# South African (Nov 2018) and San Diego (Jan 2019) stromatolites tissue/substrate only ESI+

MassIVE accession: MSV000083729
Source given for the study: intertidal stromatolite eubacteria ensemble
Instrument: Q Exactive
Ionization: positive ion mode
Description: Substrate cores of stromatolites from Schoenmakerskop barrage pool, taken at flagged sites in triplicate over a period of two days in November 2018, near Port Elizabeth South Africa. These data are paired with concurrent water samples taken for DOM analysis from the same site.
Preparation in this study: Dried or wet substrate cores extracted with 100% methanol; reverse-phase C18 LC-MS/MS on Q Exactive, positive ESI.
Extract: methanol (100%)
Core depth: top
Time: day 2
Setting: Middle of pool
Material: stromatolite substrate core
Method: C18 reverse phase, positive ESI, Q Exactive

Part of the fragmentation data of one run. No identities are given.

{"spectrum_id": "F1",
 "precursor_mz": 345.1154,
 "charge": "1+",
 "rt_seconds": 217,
 "ions": {"172.9426": 100, "190.9531": 61, "317.0940": 44, "154.9319": 31, "299.0829": 25, "136.9218": 14, "195.9585": 13, "213.9690": 9, "322.0996": 7, "208.9636": 4}}

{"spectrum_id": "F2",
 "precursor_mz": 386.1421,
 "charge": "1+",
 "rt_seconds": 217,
 "ions": {"172.9426": 100, "317.0938": 63, "154.9320": 53, "190.9531": 50, "299.0832": 41, "195.9583": 21, "136.9213": 21, "322.0995": 20, "340.1099": 19, "213.9687": 9, "335.1046": 6}}

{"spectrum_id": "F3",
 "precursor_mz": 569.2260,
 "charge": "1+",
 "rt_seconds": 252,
 "ions": {"287.1316": 100, "293.0541": 54, "158.9964": 43, "523.2202": 35, "275.0435": 26, "305.1418": 22, "98.9752": 21, "199.0270": 19, "131.0011": 19, "177.0070": 18, "112.9908": 17, "173.0116": 12, "149.0121": 11, "311.0657": 10, "219.0183": 9, "191.0227": 8, "185.0122": 7, "215.0222": 6, "116.9856": 6, "237.0285": 5, "347.1516": 5, "170.9956": 4}}

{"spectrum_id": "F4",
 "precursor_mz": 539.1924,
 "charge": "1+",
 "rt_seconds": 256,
 "ions": {"303.1038": 100, "377.1418": 23, "359.1314": 17, "539.1951": 9, "225.0195": 7, "301.0875": 6, "164.9986": 6, "91.8670": 5, "200.0085": 5, "467.1765": 5, "216.9786": 5}}

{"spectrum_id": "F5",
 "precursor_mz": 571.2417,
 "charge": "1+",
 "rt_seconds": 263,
 "ions": {"289.1469": 100, "158.9963": 69, "525.2368": 61, "293.0549": 56, "307.1577": 47, "177.0073": 39, "275.0434": 33, "553.3928": 31, "131.0017": 31, "98.9754": 27, "112.9909": 26, "199.0271": 25, "349.1683": 19, "215.0223": 16, "236.1493": 16, "116.9858": 14, "149.0119": 14, "219.0180": 14, "185.0119": 10, "173.0118": 10, "91.8663": 10, "311.0631": 9, "191.0235": 9, "209.0123": 9, "237.1518": 8, "203.0231": 8, "217.0373": 7, "469.2124": 7}}

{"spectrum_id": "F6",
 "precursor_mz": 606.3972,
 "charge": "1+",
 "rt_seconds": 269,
 "ions": {"519.3282": 100, "501.3182": 55, "606.3978": 38, "503.3324": 18, "529.3143": 14, "485.3253": 10, "547.3206": 10, "554.4882": 6, "91.8653": 5, "293.2647": 4}}

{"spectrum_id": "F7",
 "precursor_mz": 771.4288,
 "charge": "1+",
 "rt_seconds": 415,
 "ions": {"771.4280": 100, "184.0735": 26, "397.1724": 11, "311.1384": 11, "657.3346": 9, "425.2400": 8, "279.7222": 6, "753.8436": 6, "293.1924": 5, "188.0679": 5, "120.8543": 5}}

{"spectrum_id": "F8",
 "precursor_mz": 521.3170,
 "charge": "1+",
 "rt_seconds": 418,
 "ions": {"111.0440": 100, "521.3174": 49, "194.9995": 17, "251.0247": 11, "83.0491": 5}}

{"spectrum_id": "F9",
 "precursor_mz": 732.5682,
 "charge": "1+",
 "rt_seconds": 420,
 "ions": {"184.0732": 100, "645.5063": 34, "732.5737": 17, "86.0966": 9, "658.5353": 6, "125.0001": 5}}

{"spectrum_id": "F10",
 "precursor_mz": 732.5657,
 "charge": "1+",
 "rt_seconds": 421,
 "ions": {"184.0733": 100, "645.5073": 22, "86.0965": 11, "732.5757": 10, "658.5338": 6, "124.9999": 5}}

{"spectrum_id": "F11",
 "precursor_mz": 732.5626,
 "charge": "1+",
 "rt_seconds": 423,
 "ions": {"184.0733": 100, "645.5072": 18, "86.0965": 12, "124.9996": 7, "658.5406": 5}}

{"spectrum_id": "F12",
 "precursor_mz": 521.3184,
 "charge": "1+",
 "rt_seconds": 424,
 "ions": {"111.0440": 100, "521.3176": 47, "194.9998": 13, "251.0259": 12, "83.0492": 5}}

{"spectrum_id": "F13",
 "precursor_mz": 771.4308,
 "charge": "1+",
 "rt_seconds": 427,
 "ions": {"771.4286": 100, "184.0730": 12, "369.1425": 12, "482.2279": 9, "629.2949": 8, "439.2550": 6, "511.2769": 6, "297.1208": 6, "311.1355": 4, "208.0955": 4, "735.0466": 3, "188.0674": 3, "283.2819": 3}}

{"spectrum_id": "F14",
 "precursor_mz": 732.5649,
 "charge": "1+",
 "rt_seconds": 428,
 "ions": {"184.0732": 100, "645.5070": 17, "732.5731": 13, "86.0966": 8, "124.9997": 6, "658.5393": 6}}

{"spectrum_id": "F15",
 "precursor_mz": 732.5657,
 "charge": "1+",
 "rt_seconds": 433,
 "ions": {"184.0732": 100, "645.5069": 22, "86.0966": 11, "124.9999": 6}}

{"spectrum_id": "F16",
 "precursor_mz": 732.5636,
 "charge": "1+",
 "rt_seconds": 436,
 "ions": {"184.0733": 100, "645.5065": 17, "732.5733": 13, "86.0965": 12, "124.9998": 4}}

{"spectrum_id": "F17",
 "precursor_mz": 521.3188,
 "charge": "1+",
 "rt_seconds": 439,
 "ions": {"111.0440": 100, "521.3177": 48, "194.9998": 17, "251.0260": 10, "83.0492": 4}}

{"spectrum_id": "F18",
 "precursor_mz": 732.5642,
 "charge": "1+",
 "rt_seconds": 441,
 "ions": {"184.0733": 100, "645.5033": 20, "86.0965": 11, "732.5706": 10, "124.9996": 7}}

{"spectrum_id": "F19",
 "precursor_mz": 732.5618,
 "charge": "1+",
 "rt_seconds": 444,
 "ions": {"184.0732": 100, "645.5078": 17, "86.0964": 10, "658.5378": 6, "124.9998": 5}}

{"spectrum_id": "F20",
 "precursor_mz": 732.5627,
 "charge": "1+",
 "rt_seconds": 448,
 "ions": {"184.0732": 100, "645.5060": 15, "86.0965": 14, "732.5697": 9, "124.9997": 6}}

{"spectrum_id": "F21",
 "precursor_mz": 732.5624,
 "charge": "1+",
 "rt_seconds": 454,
 "ions": {"184.0733": 100, "645.5065": 19, "732.5712": 14, "86.0965": 12, "124.9997": 6}}

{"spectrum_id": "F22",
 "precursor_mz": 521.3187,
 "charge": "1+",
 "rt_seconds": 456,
 "ions": {"111.0440": 100, "521.3179": 51, "194.9992": 17, "251.0260": 12}}

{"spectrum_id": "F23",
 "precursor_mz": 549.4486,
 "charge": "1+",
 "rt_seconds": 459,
 "ions": {"549.4480": 100, "505.4216": 13, "521.2518": 4, "503.2425": 4, "476.2233": 4, "231.7452": 2, "421.2374": 2, "443.3008": 2, "108.0473": 1}}

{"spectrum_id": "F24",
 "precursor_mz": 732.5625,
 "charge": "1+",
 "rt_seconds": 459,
 "ions": {"184.0732": 100, "645.5087": 19, "86.0965": 13, "732.5731": 9, "124.9997": 6, "305.2104": 4}}

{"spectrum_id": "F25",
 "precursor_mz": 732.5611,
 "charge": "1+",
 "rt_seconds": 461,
 "ions": {"184.0733": 100, "645.5073": 15, "86.0966": 10, "124.9998": 5}}

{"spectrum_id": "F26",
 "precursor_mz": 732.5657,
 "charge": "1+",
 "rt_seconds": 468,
 "ions": {"184.0733": 100, "645.5062": 33, "732.5747": 20, "86.0967": 12, "124.9997": 6, "658.5356": 6}}

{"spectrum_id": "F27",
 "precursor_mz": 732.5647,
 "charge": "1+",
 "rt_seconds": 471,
 "ions": {"184.0732": 100, "645.5071": 27, "732.5740": 19, "86.0966": 11, "658.5381": 5, "124.9999": 4}}

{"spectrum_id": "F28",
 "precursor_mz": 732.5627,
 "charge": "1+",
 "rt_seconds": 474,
 "ions": {"184.0732": 100, "645.5042": 19, "732.5727": 16, "86.0964": 11, "658.5387": 8, "124.9995": 7}}

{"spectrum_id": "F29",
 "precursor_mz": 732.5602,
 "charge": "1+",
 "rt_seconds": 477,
 "ions": {"184.0732": 100, "645.5054": 26, "86.0964": 13, "658.5342": 5, "124.9998": 5}}

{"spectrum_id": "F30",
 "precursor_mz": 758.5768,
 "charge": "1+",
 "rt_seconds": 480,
 "ions": {"184.0731": 100, "86.0965": 14, "671.5247": 10, "758.5839": 6, "124.9995": 4}}

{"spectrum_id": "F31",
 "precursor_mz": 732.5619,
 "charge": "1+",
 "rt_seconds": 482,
 "ions": {"184.0732": 100, "645.5067": 49, "86.0965": 12, "658.5372": 11, "149.0555": 6, "276.2317": 6, "312.2535": 5, "224.2373": 4, "714.5301": 4}}

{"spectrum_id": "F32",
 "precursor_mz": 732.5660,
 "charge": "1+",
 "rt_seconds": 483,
 "ions": {"184.0732": 100, "645.5068": 46, "732.5753": 28, "86.0965": 12, "658.5424": 5, "124.9997": 5, "85.0282": 4}}

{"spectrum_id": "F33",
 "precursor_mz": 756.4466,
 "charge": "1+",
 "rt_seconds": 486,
 "ions": {"756.4468": 100, "444.2531": 12, "626.3836": 10, "594.3570": 6, "184.0734": 3, "205.1194": 3, "153.0522": 2, "335.1835": 2, "608.3752": 2, "371.2560": 2, "416.2254": 1, "626.2850": 1, "246.0918": 1, "596.3742": 1, "570.3629": 1, "430.2393": 1, "738.4417": 1, "204.0832": 1, "229.0046": 1, "293.1788": 1, "440.0656": 1, "151.8845": 1, "470.2677": 1, "227.9084": 1}}

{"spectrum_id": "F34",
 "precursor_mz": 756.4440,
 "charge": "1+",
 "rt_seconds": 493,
 "ions": {"756.4483": 100, "184.0737": 31, "626.3879": 11, "594.3594": 9, "444.2542": 9, "520.9192": 7, "478.2468": 7, "587.2999": 7, "512.4955": 7, "744.4121": 6, "110.8925": 6, "335.1865": 6, "201.1641": 5}}

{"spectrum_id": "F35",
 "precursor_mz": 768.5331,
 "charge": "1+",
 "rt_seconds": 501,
 "ions": {"768.5345": 100, "184.0733": 39, "679.5201": 19, "751.5114": 18, "201.0741": 9, "330.8861": 8, "195.8114": 7, "168.1820": 6, "269.2153": 6}}

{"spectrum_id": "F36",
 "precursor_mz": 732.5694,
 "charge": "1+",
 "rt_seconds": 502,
 "ions": {"184.0732": 100, "645.5051": 65, "732.5742": 38, "658.5402": 14, "86.0964": 9, "113.0597": 5, "124.9998": 4, "391.2809": 4}}

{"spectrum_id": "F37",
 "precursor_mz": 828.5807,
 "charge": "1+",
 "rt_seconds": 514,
 "ions": {"184.0732": 100, "86.0965": 14, "124.9999": 7, "146.9818": 5, "645.4844": 4, "568.5256": 4}}

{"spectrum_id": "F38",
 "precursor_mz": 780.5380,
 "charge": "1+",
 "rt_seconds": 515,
 "ions": {"184.0733": 100, "86.0965": 20, "146.9818": 17, "597.4838": 11, "252.1448": 9, "124.9996": 7, "721.4780": 6, "104.1071": 5, "516.3904": 4, "498.3774": 4}}

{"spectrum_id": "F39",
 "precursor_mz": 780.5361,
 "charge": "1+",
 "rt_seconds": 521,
 "ions": {"184.0732": 100, "146.9817": 30, "86.0965": 25, "252.1437": 16, "597.4885": 15, "516.3875": 9, "498.3776": 8, "721.4759": 8, "124.9999": 7, "104.1070": 5}}

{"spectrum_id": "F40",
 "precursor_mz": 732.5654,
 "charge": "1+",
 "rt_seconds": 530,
 "ions": {"184.0731": 100, "645.5051": 47, "732.5752": 28, "86.0966": 12, "536.2715": 10, "658.5388": 9, "124.9996": 5, "508.2767": 4}}

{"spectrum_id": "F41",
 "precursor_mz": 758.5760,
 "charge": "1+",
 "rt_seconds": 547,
 "ions": {"184.0732": 100, "671.5212": 12, "86.0965": 10, "124.9998": 5}}

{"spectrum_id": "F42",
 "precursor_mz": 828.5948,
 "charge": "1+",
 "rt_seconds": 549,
 "ions": {"741.5270": 100, "347.2191": 40, "828.5949": 15, "725.5286": 10, "587.4274": 7, "769.5192": 4}}

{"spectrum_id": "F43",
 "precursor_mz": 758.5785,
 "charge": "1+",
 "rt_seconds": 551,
 "ions": {"184.0732": 100, "671.5226": 15, "758.5896": 11, "86.0965": 11, "124.9996": 4}}

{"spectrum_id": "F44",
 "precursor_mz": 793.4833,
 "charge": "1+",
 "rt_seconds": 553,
 "ions": {"793.4829": 100, "491.2595": 11, "489.2477": 10, "184.0732": 10, "85.0285": 10, "545.3082": 9, "762.1166": 7, "95.0856": 6, "406.1473": 6, "533.2350": 6, "490.3726": 5, "93.0700": 5, "235.8750": 5, "311.2529": 4}}

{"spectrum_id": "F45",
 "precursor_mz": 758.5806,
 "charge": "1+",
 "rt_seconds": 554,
 "ions": {"184.0731": 100, "671.5205": 25, "758.5874": 13, "86.0965": 10, "124.9997": 5}}

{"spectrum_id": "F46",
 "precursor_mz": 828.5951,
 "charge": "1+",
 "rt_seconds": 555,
 "ions": {"741.5270": 100, "347.2198": 20, "828.5971": 16, "184.0725": 9, "459.2734": 9, "725.5309": 9, "587.4245": 7, "685.5048": 4}}

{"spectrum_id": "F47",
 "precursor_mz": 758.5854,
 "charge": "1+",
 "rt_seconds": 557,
 "ions": {"184.0731": 100, "671.5213": 28, "758.5928": 15, "86.0965": 11, "684.5562": 5, "125.0000": 4}}

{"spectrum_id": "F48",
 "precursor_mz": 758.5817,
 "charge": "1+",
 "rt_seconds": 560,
 "ions": {"184.0732": 100, "671.5216": 19, "758.5872": 13, "86.0964": 10, "124.9996": 6}}

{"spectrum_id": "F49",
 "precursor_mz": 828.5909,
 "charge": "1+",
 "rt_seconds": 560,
 "ions": {"184.0731": 100, "741.5270": 60, "828.5919": 22, "86.0966": 14, "347.2202": 9, "725.5250": 8, "329.2094": 8, "124.9997": 7, "769.5218": 6}}

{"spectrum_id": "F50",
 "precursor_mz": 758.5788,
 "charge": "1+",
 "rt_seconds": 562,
 "ions": {"184.0731": 100, "671.5233": 19, "758.5901": 11, "86.0964": 10, "124.9999": 5}}

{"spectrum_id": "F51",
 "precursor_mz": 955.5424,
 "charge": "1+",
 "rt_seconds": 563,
 "ions": {"555.1874": 100, "627.2086": 87, "513.1767": 57, "645.2182": 44, "523.1584": 43, "572.1898": 41, "677.2471": 11, "595.1833": 5, "609.1965": 4, "573.1997": 4, "551.1927": 4}}
